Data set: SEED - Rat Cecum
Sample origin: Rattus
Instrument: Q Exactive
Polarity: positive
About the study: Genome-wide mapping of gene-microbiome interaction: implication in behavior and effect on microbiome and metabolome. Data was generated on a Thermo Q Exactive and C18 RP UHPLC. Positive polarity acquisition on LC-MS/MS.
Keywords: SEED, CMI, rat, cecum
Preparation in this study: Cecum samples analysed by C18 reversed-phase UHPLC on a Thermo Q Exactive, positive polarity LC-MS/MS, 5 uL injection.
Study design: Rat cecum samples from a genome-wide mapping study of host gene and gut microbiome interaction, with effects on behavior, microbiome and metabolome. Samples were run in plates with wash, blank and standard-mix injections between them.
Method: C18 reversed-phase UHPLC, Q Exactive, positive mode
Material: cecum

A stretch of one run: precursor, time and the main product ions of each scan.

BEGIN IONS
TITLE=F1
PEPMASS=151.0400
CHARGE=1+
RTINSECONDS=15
134.060 999
120.003 345
82.945 263
62.982 179
128.019 97
59.074 52
100.025 51
58.066 25
END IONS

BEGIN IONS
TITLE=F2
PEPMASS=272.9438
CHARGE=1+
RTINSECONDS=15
214.006 999
90.977 769
135.978 136
204.957 83
215.010 81
84.081 38
70.065 33
175.118 31
72.081 30
205.057 22
153.101 20
END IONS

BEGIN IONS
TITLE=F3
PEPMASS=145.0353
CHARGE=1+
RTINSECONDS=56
122.019 999
118.065 212
97.008 91
84.960 89
121.966 63
104.009 33
102.970 29
END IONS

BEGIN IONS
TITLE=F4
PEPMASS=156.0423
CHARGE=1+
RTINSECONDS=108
72.937 999
113.964 934
156.042 811
131.974 344
90.948 235
74.097 222
114.965 160
130.063 140
115.964 82
108.958 39
73.938 38
144.189 36
75.002 34
END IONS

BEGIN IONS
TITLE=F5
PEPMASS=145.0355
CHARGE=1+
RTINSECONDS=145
122.019 999
121.966 125
84.960 75
97.008 71
104.009 23
62.929 22
END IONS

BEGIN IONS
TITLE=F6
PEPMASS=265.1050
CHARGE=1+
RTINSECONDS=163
265.105 999
160.076 123
237.122 72
135.146 67
111.970 65
54.998 64
END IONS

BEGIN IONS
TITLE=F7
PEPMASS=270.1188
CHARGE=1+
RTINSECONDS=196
270.118 999
200.041 557
184.010 74
86.993 52
102.072 36
END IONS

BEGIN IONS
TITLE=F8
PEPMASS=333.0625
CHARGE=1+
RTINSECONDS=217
333.063 999
263.033 7
END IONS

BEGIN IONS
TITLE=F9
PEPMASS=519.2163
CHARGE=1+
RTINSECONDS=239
311.095 999
293.084 961
271.103 670
87.977 643
152.965 190
312.098 74
62.982 72
294.087 58
272.107 45
END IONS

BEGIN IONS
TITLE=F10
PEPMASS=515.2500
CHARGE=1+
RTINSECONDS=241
375.089 999
445.165 523
373.094 372
80.948 314
154.919 278
93.958 253
94.104 240
50.901 184
END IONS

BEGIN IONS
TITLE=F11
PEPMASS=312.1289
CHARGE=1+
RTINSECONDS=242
271.103 999
237.047 207
260.062 188
87.977 112
231.030 55
194.040 51
272.105 51
271.132 43
217.056 38
193.175 34
305.317 32
62.982 30
57.967 27
57.056 25
END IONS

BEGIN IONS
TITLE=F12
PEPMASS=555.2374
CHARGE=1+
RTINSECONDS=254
105.004 999
311.095 829
286.100 341
187.018 295
127.970 267
62.982 261
329.106 189
289.114 170
87.977 114
102.974 101
285.118 64
311.059 33
246.109 32
312.100 30
243.095 27
144.996 23
END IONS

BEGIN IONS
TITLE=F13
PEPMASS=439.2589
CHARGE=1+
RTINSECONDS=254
371.258 999
232.122 820
275.127 361
250.132 343
389.269 222
372.261 125
214.111 122
353.247 110
293.138 79
257.118 64
414.265 48
233.125 27
END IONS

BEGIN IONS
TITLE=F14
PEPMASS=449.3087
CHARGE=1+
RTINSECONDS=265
449.309 999
248.636 82
87.304 80
54.612 77
81.794 76
59.531 73
76.247 73
91.175 73
117.962 68
57.116 61
END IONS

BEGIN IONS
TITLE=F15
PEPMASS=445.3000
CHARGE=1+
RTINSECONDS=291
445.304 999
75.027 456
92.053 56
153.100 54
249.243 50
395.141 48
234.976 46
END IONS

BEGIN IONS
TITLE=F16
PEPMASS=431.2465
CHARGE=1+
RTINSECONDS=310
431.243 999
417.178 137
99.681 112
231.673 107
137.340 92
52.543 72
54.050 72
END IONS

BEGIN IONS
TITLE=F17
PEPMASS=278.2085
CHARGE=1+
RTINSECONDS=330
80.948 999
278.210 488
81.070 80
64.978 66
71.917 54
76.034 53
END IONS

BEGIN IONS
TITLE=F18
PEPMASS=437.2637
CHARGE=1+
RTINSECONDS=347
437.264 999
276.860 80
51.901 50
END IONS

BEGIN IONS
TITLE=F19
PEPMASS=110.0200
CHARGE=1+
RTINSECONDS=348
87.004 999
96.009 113
77.999 65
72.937 56
67.055 55
90.948 34
END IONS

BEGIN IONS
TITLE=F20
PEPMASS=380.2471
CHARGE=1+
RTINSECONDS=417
339.221 999
357.232 527
321.210 520
339.186 62
358.234 56
322.216 54
340.224 52
END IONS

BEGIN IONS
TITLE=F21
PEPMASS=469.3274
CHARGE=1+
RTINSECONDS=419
469.328 999
155.010 180
98.984 57
280.064 50
154.999 44
188.851 44
451.227 43
121.146 41
335.320 40
127.901 38
312.055 38
72.943 37
END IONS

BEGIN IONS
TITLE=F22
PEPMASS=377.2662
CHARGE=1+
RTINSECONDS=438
377.267 999
120.138 77
278.910 69
308.981 68
58.962 50
END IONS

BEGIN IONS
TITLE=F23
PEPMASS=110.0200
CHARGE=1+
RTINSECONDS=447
87.004 999
96.009 116
77.999 93
88.004 76
72.937 66
67.055 56
90.948 35
97.010 29
END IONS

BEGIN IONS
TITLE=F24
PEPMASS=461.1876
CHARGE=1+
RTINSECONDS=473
325.211 999
90.977 285
80.948 204
326.214 192
165.091 108
64.977 54
93.097 54
237.296 50
236.100 49
218.883 47
272.933 47
64.960 46
184.172 45
121.963 44
114.849 44
195.878 44
END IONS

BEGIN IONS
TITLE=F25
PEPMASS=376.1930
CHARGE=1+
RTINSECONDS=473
335.167 999
333.151 183
336.170 127
334.166 61
331.135 58
283.114 25
END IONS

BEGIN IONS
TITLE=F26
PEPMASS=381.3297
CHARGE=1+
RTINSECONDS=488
381.329 999
129.048 137
145.043 136
83.980 53
END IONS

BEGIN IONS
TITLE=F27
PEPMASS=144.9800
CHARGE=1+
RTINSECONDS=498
121.966 999
62.929 195
103.956 122
144.982 37
END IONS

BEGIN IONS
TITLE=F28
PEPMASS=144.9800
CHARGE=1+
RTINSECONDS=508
121.966 999
62.929 195
103.956 130
144.982 35
END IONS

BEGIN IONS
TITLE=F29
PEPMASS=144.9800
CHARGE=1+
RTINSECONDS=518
121.966 999
62.929 191
103.956 131
144.982 33
END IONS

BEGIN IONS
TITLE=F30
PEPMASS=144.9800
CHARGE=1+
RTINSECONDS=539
121.966 999
62.929 198
103.956 126
144.982 37
END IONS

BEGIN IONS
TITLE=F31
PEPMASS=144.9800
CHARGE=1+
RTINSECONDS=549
121.966 999
62.929 194
103.956 122
144.982 35
END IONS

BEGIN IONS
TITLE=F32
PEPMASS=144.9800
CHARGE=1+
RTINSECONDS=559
121.966 999
62.929 187
103.956 118
144.982 39
END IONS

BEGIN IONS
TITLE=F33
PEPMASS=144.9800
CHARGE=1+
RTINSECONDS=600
121.966 999
62.929 192
103.955 130
144.982 45
120.965 25
END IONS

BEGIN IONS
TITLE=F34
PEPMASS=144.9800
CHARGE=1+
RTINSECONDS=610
121.966 999
62.930 181
103.956 125
144.982 35
END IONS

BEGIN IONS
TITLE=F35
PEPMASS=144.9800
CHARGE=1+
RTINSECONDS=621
121.966 999
62.929 178
103.956 119
144.982 37
END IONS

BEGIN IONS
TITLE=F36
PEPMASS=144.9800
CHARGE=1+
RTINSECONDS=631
121.966 999
62.929 191
103.956 122
144.982 34
END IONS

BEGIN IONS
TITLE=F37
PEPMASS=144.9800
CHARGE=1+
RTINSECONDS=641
121.966 999
62.929 195
103.956 127
144.982 34
END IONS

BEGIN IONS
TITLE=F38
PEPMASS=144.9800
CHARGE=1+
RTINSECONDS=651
121.966 999
62.929 200
103.956 124
144.982 33
END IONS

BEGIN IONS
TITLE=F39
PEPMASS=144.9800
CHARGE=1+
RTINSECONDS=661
121.966 999
62.929 192
103.956 114
144.982 35
END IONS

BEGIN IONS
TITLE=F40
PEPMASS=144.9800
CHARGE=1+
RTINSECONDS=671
121.966 999
62.929 192
103.956 132
144.982 40
END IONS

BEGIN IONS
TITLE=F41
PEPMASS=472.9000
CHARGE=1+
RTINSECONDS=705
64.978 999
200.953 803
90.977 130
164.980 80
80.948 67
182.084 64
225.952 63
55.983 60
END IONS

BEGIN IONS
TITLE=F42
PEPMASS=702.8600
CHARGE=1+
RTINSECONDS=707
226.951 999
90.977 669
158.964 656
362.927 120
294.937 38
END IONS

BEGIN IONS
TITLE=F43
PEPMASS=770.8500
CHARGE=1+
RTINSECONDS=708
226.952 999
158.964 593
90.977 514
362.927 95
294.939 55
END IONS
